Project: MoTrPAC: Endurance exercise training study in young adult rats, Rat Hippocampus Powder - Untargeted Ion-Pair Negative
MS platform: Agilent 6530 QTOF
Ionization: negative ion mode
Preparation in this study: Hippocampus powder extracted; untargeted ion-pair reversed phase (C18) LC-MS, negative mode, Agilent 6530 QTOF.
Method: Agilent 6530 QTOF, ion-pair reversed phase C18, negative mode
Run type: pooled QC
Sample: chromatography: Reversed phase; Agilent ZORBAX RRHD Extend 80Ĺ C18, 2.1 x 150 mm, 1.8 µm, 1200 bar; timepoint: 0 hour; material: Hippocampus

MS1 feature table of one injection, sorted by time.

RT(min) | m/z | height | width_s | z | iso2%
13.34 | 867.049 | 1.4e3 | 20 | - | -
13.34 | 913.047 | 1.3e3 | 9 | - | -
13.34 | 923.061 | 1.2e3 | 6 | - | -
13.34 | 862.052 | 1.1e3 | 6 | - | -
13.34 | 686.020 | 1.0e3 | 8 | - | -
13.36 | 757.043 | 2.3e3 | 20 | - | -
13.36 | 779.044 | 2.2e3 | 23 | - | -
13.36 | 855.042 | 2.0e3 | 13 | - | -
13.36 | 593.023 | 1.9e3 | 26 | - | -
13.36 | 635.029 | 1.6e3 | 18 | - | -
13.36 | 871.041 | 1.6e3 | 21 | - | -
13.36 | 617.037 | 1.5e3 | 16 | - | -
13.36 | 554.008 | 1.4e3 | 34 | - | -
13.36 | 694.047 | 1.3e3 | 13 | - | -
13.36 | 726.033 | 1.1e3 | 11 | - | -
13.36 | 975.057 | 1.1e3 | 27 | - | -
13.36 | 519.022 | 1.0e3 | 13 | - | -
13.36 | 884.055 | 1.0e3 | 7 | - | -
13.36 | 708.058 | 9.8e2 | 6 | - | -
13.37 | 619.032 | 1.8e3 | 11 | - | -
13.37 | 829.042 | 1.8e3 | 7 | - | -
13.37 | 644.039 | 1.1e3 | 12 | - | -
13.37 | 770.041 | 1.1e3 | 7 | - | -
13.37 | 746.057 | 1.0e3 | 26 | - | -
13.37 | 965.053 | 9.6e2 | 6 | - | -
13.39 | 633.028 | 1.9e3 | 15 | - | -
13.39 | 711.042 | 1.9e3 | 4 | - | -
13.39 | 873.051 | 1.6e3 | 21 | 1 | -
13.39 | 641.036 | 1.6e3 | 30 | - | -
13.39 | 905.048 | 1.6e3 | 22 | - | -
13.39 | 714.040 | 1.5e3 | 7 | - | -
13.39 | 899.048 | 1.4e3 | 25 | 1 | -
13.39 | 607.031 | 1.3e3 | 19 | 1 | -
13.39 | 704.042 | 1.3e3 | 5 | - | -
13.39 | 736.060 | 1.2e3 | 13 | - | -
13.39 | 890.069 | 1.1e3 | 20 | - | -
13.39 | 700.033 | 1.0e3 | 11 | - | -
13.39 | 660.036 | 1.0e3 | 17 | - | -
13.39 | 696.050 | 9.7e2 | 13 | - | -
13.39 | 563.017 | 9.7e2 | 13 | - | -
13.39 | 540.317 | 9.6e2 | 8 | - | -
13.41 | 683.036 | 2.1e3 | 36 | - | -
13.41 | 601.028 | 2.1e3 | 27 | - | -
13.41 | 849.047 | 2.0e3 | 21 | 1 | -
13.41 | 811.040 | 1.9e3 | 9 | - | -
13.41 | 887.051 | 1.9e3 | 41 | 1 | 66
13.41 | 748.043 | 1.8e3 | 24 | - | -
13.41 | 597.017 | 1.7e3 | 7 | - | -
13.41 | 653.035 | 1.6e3 | 20 | - | -
13.41 | 567.029 | 1.5e3 | 9 | - | -
13.41 | 652.044 | 1.3e3 | 8 | - | -
13.41 | 806.039 | 1.2e3 | 19 | - | -
13.41 | 718.031 | 1.2e3 | 11 | - | -
13.41 | 935.058 | 1.2e3 | 14 | - | -
13.41 | 949.055 | 1.2e3 | 22 | - | -
13.41 | 921.068 | 1.2e3 | 15 | - | -
13.41 | 933.054 | 1.2e3 | 34 | - | -
13.41 | 680.044 | 1.2e3 | 16 | - | -
13.41 | 682.028 | 1.1e3 | 15 | - | -
13.41 | 670.046 | 1.1e3 | 12 | - | -
13.41 | 872.058 | 1.0e3 | 20 | - | -
13.41 | 545.025 | 9.9e2 | 15 | - | -
13.41 | 969.050 | 9.4e2 | 13 | - | -
13.42 | 675.034 | 2.1e3 | 21 | - | -
13.42 | 647.035 | 2.1e3 | 48 | - | -
13.42 | 777.038 | 2.1e3 | 25 | - | -
13.42 | 773.036 | 2.1e3 | 28 | - | -
13.42 | 859.054 | 2.0e3 | 21 | - | -
13.42 | 673.035 | 2.0e3 | 23 | - | -
13.42 | 855.051 | 1.8e3 | 12 | - | -
13.42 | 583.032 | 1.4e3 | 11 | - | -
13.42 | 623.035 | 1.4e3 | 22 | - | -
13.42 | 549.021 | 1.3e3 | 29 | - | -
13.42 | 577.023 | 1.2e3 | 13 | - | -
13.42 | 716.038 | 1.2e3 | 10 | - | -
13.42 | 776.048 | 1.0e3 | 7 | - | -
13.44 | 693.038 | 2.4e3 | 41 | - | -
13.44 | 793.052 | 2.3e3 | 9 | - | -
13.44 | 717.047 | 2.0e3 | 20 | - | -
13.44 | 641.044 | 1.7e3 | 24 | - | -
13.44 | 458.240 | 1.7e3 | 7 | - | -
13.44 | 909.067 | 1.7e3 | 11 | - | -
13.44 | 449.151 | 1.6e3 | 5 | - | -
13.44 | 903.058 | 1.5e3 | 32 | - | -
13.44 | 927.065 | 1.4e3 | 10 | - | -
13.44 | 941.066 | 1.4e3 | 16 | - | -
13.44 | 617.027 | 1.3e3 | 10 | - | -
13.44 | 840.046 | 1.3e3 | 19 | - | -
13.44 | 931.067 | 1.2e3 | 12 | - | -
13.44 | 792.054 | 1.2e3 | 20 | - | -
13.44 | 624.036 | 9.6e2 | 11 | - | -
13.46 | 741.045 | 2.9e3 | 31 | - | -
13.46 | 555.353 | 2.4e3 | 8 | 1 | -
13.46 | 819.045 | 2.3e3 | 21 | - | -
13.46 | 845.045 | 2.1e3 | 25 | - | -
13.46 | 919.061 | 1.8e3 | 30 | - | -
13.46 | 671.041 | 1.7e3 | 9 | - | -
13.46 | 629.034 | 1.7e3 | 11 | - | -
13.46 | 847.059 | 1.7e3 | 12 | - | -
13.46 | 891.051 | 1.6e3 | 21 | - | -
